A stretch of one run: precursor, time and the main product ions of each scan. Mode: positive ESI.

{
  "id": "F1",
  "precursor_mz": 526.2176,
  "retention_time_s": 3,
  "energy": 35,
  "peakList": [[524.6363,271],[442.2065,376],[442.1462,277],[442.0060,1000],[377.8080,276],[363.3571,250],[359.7823,293],[359.7521,372],[359.6825,245],[345.7133,594],[345.6699,252],[320.3848,246],[320.2815,254],[317.8944,293],[317.7624,263],[317.7023,440],[312.3207,274],[258.9449,267],[258.8965,248],[218.2576,340],[210.8007,300],[168.9430,271],[168.9104,319],[138.9235,246],[134.9945,350],[133.9929,322],[133.9809,255],[131.0222,291]]
}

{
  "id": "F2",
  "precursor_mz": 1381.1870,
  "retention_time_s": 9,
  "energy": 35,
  "peakList": [[1191.5612,228],[1190.3662,271],[1174.0804,280],[1173.0806,191],[1172.1261,185],[1104.9686,1000],[1042.2646,201],[1041.8068,273],[959.9003,217],[958.9397,198],[681.3741,210],[657.4558,226],[652.3311,204],[652.2130,244],[581.4803,183],[552.6396,186],[526.0186,244],[495.2377,194],[495.2213,196],[490.4368,205],[490.2529,363],[469.8632,230],[442.0098,690],[418.2831,201],[411.4226,266],[411.3387,266],[408.3271,222],[408.1821,259],[408.1357,265],[390.7742,185]]
}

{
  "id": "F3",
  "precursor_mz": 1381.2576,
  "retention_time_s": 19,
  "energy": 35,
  "peakList": [[1337.3796,459],[1288.5016,476],[975.0562,389],[800.7208,373],[799.8361,375],[789.2725,440],[778.8973,320],[778.7817,329],[778.3702,497],[775.7489,306],[775.1118,340],[774.9833,482],[736.8091,669],[649.9755,671],[613.7017,461],[539.8094,448],[480.4721,616],[480.3202,347],[442.0117,1000],[429.5115,329],[429.4392,304],[429.3328,370],[429.2573,573],[409.1645,383],[402.2112,471]]
}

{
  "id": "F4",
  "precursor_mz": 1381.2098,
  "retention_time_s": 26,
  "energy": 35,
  "peakList": [[1314.6018,428],[687.1909,372],[603.7288,716],[600.5406,315],[599.9266,327],[599.7591,353],[594.0460,367],[593.8798,541],[581.5764,882],[562.1615,511],[554.6089,302],[526.2371,1000],[466.2050,299],[465.9454,290],[460.0420,344],[459.8701,535],[459.7322,356]]
}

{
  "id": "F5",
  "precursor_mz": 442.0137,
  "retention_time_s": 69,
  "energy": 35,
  "peakList": [[442.0182,1000],[409.2824,810],[409.1191,522],[357.6636,480],[352.8878,452],[352.8521,457],[350.6588,499],[350.3923,385],[350.2099,374],[350.1497,401],[350.0267,501],[349.9828,532],[326.2063,391],[323.8539,356],[323.7604,469],[318.0641,483],[318.0096,502],[317.9105,367],[291.0152,419],[291.0036,342],[282.3266,331],[282.3210,345],[240.1936,360],[222.0565,500],[221.9992,416],[221.9797,361],[221.9429,453],[203.2425,373],[177.9768,487],[153.8653,319],[153.8505,330],[142.8230,333],[126.0524,617]]
}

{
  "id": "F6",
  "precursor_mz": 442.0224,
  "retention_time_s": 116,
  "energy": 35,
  "peakList": [[442.0269,1000],[369.8027,407],[369.7560,253],[365.3772,364],[365.3172,397],[308.7471,339],[280.8690,254],[280.7402,253],[241.1170,316],[241.0612,354],[228.0480,594],[192.8389,256],[192.8103,256],[186.9380,286],[186.9159,250],[171.1466,332],[169.8858,388],[169.8728,325],[169.8321,245],[162.2057,300],[162.1971,281],[162.1886,277],[161.8145,328],[120.9185,255]]
}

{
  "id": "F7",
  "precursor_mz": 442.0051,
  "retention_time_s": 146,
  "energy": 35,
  "peakList": [[434.0026,430],[418.3199,326],[418.1890,306],[409.2745,1000],[396.0883,271],[263.1151,549],[227.0701,441],[181.8460,438],[181.8040,341],[181.7883,331],[171.2022,373],[171.1748,274],[157.1786,268],[129.0859,449],[129.0590,297],[126.8617,293]]
}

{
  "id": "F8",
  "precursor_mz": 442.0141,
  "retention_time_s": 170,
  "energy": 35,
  "peakList": [[420.9278,686],[420.8213,583],[420.7729,556],[408.9567,487],[408.9145,514],[408.3589,591],[396.1135,756],[395.9591,444],[381.9523,477],[381.9184,701],[344.0786,481],[344.0292,621],[326.9928,559],[273.8008,764],[269.7813,1000],[240.0459,556],[240.0309,549],[238.1288,766],[238.0849,582],[238.0754,531],[228.0357,450],[227.0726,594],[227.0508,457],[191.9290,455],[191.9162,576],[191.8865,506],[190.8033,513],[187.1071,461],[178.2196,580],[178.2101,460],[178.1971,455],[144.0218,441],[144.0089,526],[137.8441,489]]
}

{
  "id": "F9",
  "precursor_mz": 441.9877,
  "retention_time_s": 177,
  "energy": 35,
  "peakList": [[396.9583,360],[376.4440,376],[358.1153,287],[358.0901,255],[352.4069,255],[352.2948,280],[335.8338,290],[334.8609,1000],[334.7595,296],[334.7041,340],[288.3405,249],[284.0812,304],[251.7159,542],[236.2514,333],[220.0033,312],[219.9875,244],[206.1488,260],[183.9703,246],[183.9626,281],[169.1838,389],[169.1761,322],[169.1525,244]]
}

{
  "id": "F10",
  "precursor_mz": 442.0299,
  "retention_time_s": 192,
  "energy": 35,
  "peakList": [[442.0239,1000],[427.6637,278],[423.0134,547],[422.9650,420],[402.0714,554],[373.7506,339],[373.6984,379],[332.6995,269],[315.7312,623],[263.1082,561],[244.1340,392],[233.9660,417],[233.9457,301],[228.7754,427],[204.8850,385],[179.1132,365],[161.2017,417],[145.1838,383],[145.1644,306],[141.8712,272],[140.1266,324]]
}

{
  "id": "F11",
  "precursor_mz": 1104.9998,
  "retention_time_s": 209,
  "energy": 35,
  "peakList": [[1004.5506,629],[776.0896,314],[775.8437,259],[775.4206,349],[673.0680,329],[613.7376,265],[613.3589,252],[568.1268,280],[567.9658,284],[552.3220,376],[547.2118,275],[442.0135,1000],[414.4760,305],[414.4119,296],[414.3734,266],[413.1811,308],[413.0640,312],[413.0056,268],[405.0938,379],[329.0267,390]]
}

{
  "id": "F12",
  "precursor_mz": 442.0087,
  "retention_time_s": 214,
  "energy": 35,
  "peakList": [[442.0082,1000],[409.3347,202],[385.9805,425],[365.1638,215],[313.7063,364],[307.7799,304],[307.7561,250],[301.1591,253],[301.1360,289],[293.6957,291],[284.2603,199],[284.2368,233],[284.1890,240],[284.1635,289],[284.1450,220],[236.2735,222],[213.1147,297],[188.2094,263],[188.2022,247],[165.0826,255],[162.8460,198],[162.8081,215],[162.1769,218],[126.8471,436]]
}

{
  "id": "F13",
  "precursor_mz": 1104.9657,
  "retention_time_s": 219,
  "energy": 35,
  "peakList": [[673.0045,277],[672.7516,370],[572.0453,313],[571.8962,499],[571.6519,332],[571.5805,349],[552.2709,285],[522.0872,269],[522.0059,374],[521.8872,263],[480.5876,280],[459.3100,286],[459.2114,330],[459.1242,412],[457.4585,394],[455.3102,367],[442.0114,1000],[441.0931,307],[413.8309,376],[413.6906,378],[381.0600,344],[360.9131,312],[360.8593,263],[360.8234,264]]
}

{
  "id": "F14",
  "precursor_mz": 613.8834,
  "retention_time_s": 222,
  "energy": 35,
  "peakList": [[596.5226,240],[589.0553,244],[588.3963,232],[581.2460,285],[536.1239,431],[532.6171,222],[532.3183,237],[525.8909,233],[480.3318,235],[441.9971,1000],[436.0029,281],[435.9417,254],[435.8996,215],[435.7997,255],[420.4745,415],[409.3424,200],[350.3843,400],[350.2855,226],[302.1672,216],[302.1505,229],[302.0955,239],[302.0769,315],[248.9172,335],[247.9851,224],[223.9501,204],[167.8943,202],[167.8655,292],[155.8077,323]]
}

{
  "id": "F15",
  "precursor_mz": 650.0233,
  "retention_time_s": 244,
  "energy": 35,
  "peakList": [[574.5475,370],[574.0235,509],[442.0059,1000],[409.3153,322],[359.2993,313],[315.7179,515],[292.3212,414],[292.2673,499],[285.7157,352],[270.2546,468],[221.1275,370],[221.0692,320],[192.0918,355]]
}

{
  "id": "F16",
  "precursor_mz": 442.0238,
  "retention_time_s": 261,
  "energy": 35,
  "peakList": [[415.7666,644],[405.9033,562],[405.8623,440],[378.0872,590],[334.8528,762],[304.1084,510],[304.0888,446],[304.0334,521],[280.8047,530],[280.7328,584],[269.8038,470],[269.7845,641],[269.7385,743],[263.1712,587],[263.1160,548],[263.0918,537],[263.0802,483],[207.8763,734],[147.0827,457],[146.0700,807],[142.0963,488],[140.8764,489],[139.9538,1000]]
}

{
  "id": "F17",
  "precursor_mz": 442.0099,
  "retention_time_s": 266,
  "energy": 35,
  "peakList": [[410.4133,582],[409.2881,494],[406.9444,822],[406.9051,620],[356.3903,649],[356.1389,1000],[330.2810,489],[302.2664,478],[292.0020,670],[272.2738,495],[261.2752,499],[261.2552,515],[170.0527,703],[170.0409,638],[166.0754,423],[166.0226,445],[155.0372,736],[154.9982,482],[154.1319,411],[140.9435,446],[126.0381,479],[119.9305,592],[119.9187,404]]
}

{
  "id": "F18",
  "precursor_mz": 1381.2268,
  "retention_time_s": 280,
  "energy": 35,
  "peakList": [[1143.6440,347],[1142.7578,327],[809.4465,243],[697.5975,258],[696.9530,324],[632.5972,288],[613.6739,324],[613.5255,317],[581.4335,251],[581.1727,292],[552.7171,250],[526.2728,278],[526.0724,335],[502.2861,780],[442.0109,1000]]
}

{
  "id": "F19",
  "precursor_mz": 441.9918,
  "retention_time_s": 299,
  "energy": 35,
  "peakList": [[422.3806,969],[411.8320,582],[409.3325,947],[408.7931,547],[405.7907,589],[405.7457,956],[366.1410,816],[365.9833,499],[333.2627,515],[324.0075,669],[246.1151,759],[239.1676,561],[239.1330,598],[176.2124,1000],[176.1836,529],[176.1744,629],[156.1565,488],[139.0132,506],[137.0228,696],[137.0159,544]]
}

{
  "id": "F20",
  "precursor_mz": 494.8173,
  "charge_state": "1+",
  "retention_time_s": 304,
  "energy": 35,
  "peakList": [[480.4950,135],[480.3578,131],[453.7859,1000],[405.4437,121],[384.4176,110],[380.9109,120],[237.9608,117],[233.7405,139],[226.2274,105],[224.1181,141],[224.0872,112],[224.0728,161],[213.8038,247],[199.1159,122],[199.1047,187],[195.2065,138],[195.1787,119],[165.1511,110],[137.0287,117],[136.9999,111],[136.0162,151],[136.0117,119]]
}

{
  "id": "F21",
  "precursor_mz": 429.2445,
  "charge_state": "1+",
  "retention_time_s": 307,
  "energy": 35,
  "peakList": [[411.3633,604],[409.3633,393],[404.0567,329],[403.8107,345],[381.8657,427],[356.3565,448],[341.0196,1000],[337.1716,376],[282.8990,294],[282.8839,400],[282.8162,363],[280.3258,435],[271.8084,575],[271.7558,387],[266.8580,308],[266.8341,320],[251.8959,707],[251.1669,302],[251.1571,430],[251.1428,452],[251.1257,347],[251.1026,355],[232.8385,465],[232.7774,302],[232.7655,340],[206.1728,426],[206.1533,357],[175.1587,417],[175.1064,309],[146.1245,512],[146.1013,314],[137.8419,317],[137.8347,470],[106.0977,290],[106.0906,307],[106.0826,463]]
}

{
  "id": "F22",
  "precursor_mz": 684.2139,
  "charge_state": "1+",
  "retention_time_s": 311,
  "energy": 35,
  "peakList": [[632.9551,373],[515.2599,383],[515.0247,515],[390.7112,333],[390.4803,438],[379.9680,350],[370.4510,412],[364.7333,294],[334.8887,421],[315.7171,1000],[204.0354,369],[203.9921,304],[184.8443,498]]
}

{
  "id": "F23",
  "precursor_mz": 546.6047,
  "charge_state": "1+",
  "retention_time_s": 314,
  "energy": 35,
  "peakList": [[526.8013,586],[526.0558,425],[525.8761,479],[502.4241,492],[502.3471,407],[502.2763,1000],[487.5414,381],[459.1021,541],[441.1781,432],[430.2600,379],[430.2167,411],[409.1327,377],[218.9136,410],[217.8330,406],[217.7843,489],[199.9457,595],[199.9269,442],[174.7987,370],[174.7836,442]]
}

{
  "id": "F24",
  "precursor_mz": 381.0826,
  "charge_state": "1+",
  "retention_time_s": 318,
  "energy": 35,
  "peakList": [[306.0275,956],[276.2519,1000],[253.0310,425],[253.0082,836],[221.0321,479],[221.0066,543],[171.8413,413],[171.8334,897],[165.8721,729],[156.1801,485],[156.1479,416],[154.0119,537],[153.9864,490],[136.9369,453],[96.1253,587],[96.1088,411],[90.8692,498],[90.8633,388]]
}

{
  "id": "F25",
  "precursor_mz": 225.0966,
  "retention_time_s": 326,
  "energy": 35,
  "peakList": [[202.0661,139],[184.0546,1000],[184.0280,48],[183.9687,127],[183.9616,349],[162.9916,54],[162.9506,52],[112.9202,54],[80.0259,49],[80.0240,50],[80.0152,59],[78.0812,48],[76.9232,57],[75.9909,59],[75.9896,51],[75.9848,48],[60.9483,59],[50.0684,55]]
}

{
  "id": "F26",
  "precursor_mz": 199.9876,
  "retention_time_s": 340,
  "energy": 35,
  "peakList": [[182.8781,74],[181.0991,37],[181.0882,44],[176.9723,124],[172.8500,49],[158.9615,1000],[158.9487,261],[158.9230,31],[158.8607,32],[158.8548,37],[158.1789,36],[158.1724,47],[158.1245,50],[146.0997,36],[138.9821,38],[119.9268,37],[111.0757,51],[104.0788,31],[101.8834,30],[101.8680,33],[101.8589,40],[86.9685,31],[86.9661,33],[86.9642,32],[86.9571,40],[86.0930,46],[84.9690,61],[77.0739,46],[77.0716,36],[71.0620,30],[71.0554,56],[66.0664,41],[66.0628,33],[66.0592,32],[63.0303,36],[53.9061,33]]
}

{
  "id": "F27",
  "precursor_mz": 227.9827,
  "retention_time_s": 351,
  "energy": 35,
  "peakList": [[213.9512,28],[191.1795,39],[186.9564,1000],[186.9099,26],[179.8136,37],[179.7930,42],[171.8043,24],[171.7965,24],[171.7940,23],[169.0968,38],[143.1732,42],[126.9820,46],[125.1130,31],[124.0264,25],[124.0243,22],[118.1613,38],[113.9753,29],[106.8612,27],[106.8569,31],[103.1222,35],[103.1193,27],[96.1039,42],[96.0888,40],[96.0831,23],[84.0324,30],[84.0247,22],[74.0468,26],[74.0413,23],[68.0650,33],[67.0563,22],[62.0729,31],[60.0480,35],[60.0460,22]]
}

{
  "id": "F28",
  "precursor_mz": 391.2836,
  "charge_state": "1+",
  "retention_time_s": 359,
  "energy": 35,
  "peakList": [[381.0107,234],[375.7101,275],[349.0158,285],[343.3144,187],[343.2551,354],[283.9652,196],[280.1631,784],[205.8717,236],[205.8502,241],[200.9882,225],[195.1219,213],[195.1136,234],[191.0386,210],[166.1685,235],[166.1639,297],[149.0233,1000],[136.1768,191],[136.1704,210],[136.1515,323],[130.0036,214],[129.9998,208],[97.0387,190]]
}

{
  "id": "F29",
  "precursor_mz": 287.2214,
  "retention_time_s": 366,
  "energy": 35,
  "peakList": [[203.0339,1000],[179.1528,95],[179.1235,91],[155.9518,154],[137.0156,131],[130.8637,93],[122.1578,101],[114.8708,159],[87.1125,98],[87.1075,94],[87.1042,96],[86.0724,147],[86.0626,114],[77.9344,100],[77.0926,116],[74.9022,94]]
}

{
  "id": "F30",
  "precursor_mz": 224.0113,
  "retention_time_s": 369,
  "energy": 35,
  "peakList": [[216.8220,23],[208.1891,22],[208.1513,28],[207.0537,20],[207.0327,66],[200.9721,76],[200.8947,47],[183.0104,34],[182.9620,1000],[182.9129,21],[182.8823,28],[182.1659,21],[182.1493,29],[149.9634,49],[132.9107,51],[131.0752,36],[131.0718,30],[127.8386,35],[123.1669,24],[120.0339,23],[120.0171,43],[118.9146,31],[101.8887,29],[86.8857,22],[81.9137,28],[81.9083,22],[80.9723,23],[80.9684,24],[80.9643,20],[80.9001,21],[79.9782,28],[77.0148,24],[77.0100,23],[75.0559,21],[66.9536,27],[66.9521,23]]
}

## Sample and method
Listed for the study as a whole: Petroselinum crispum, blank sample
Mass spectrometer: LTQ-FT (Thermo Fisher Scientific)
Run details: organism: Petroselinum crispum; cultivar: Paramount; treatment: greenhouse grown, 15N labeled; tissue: shoot
Title: LC-MS analysis of parsley
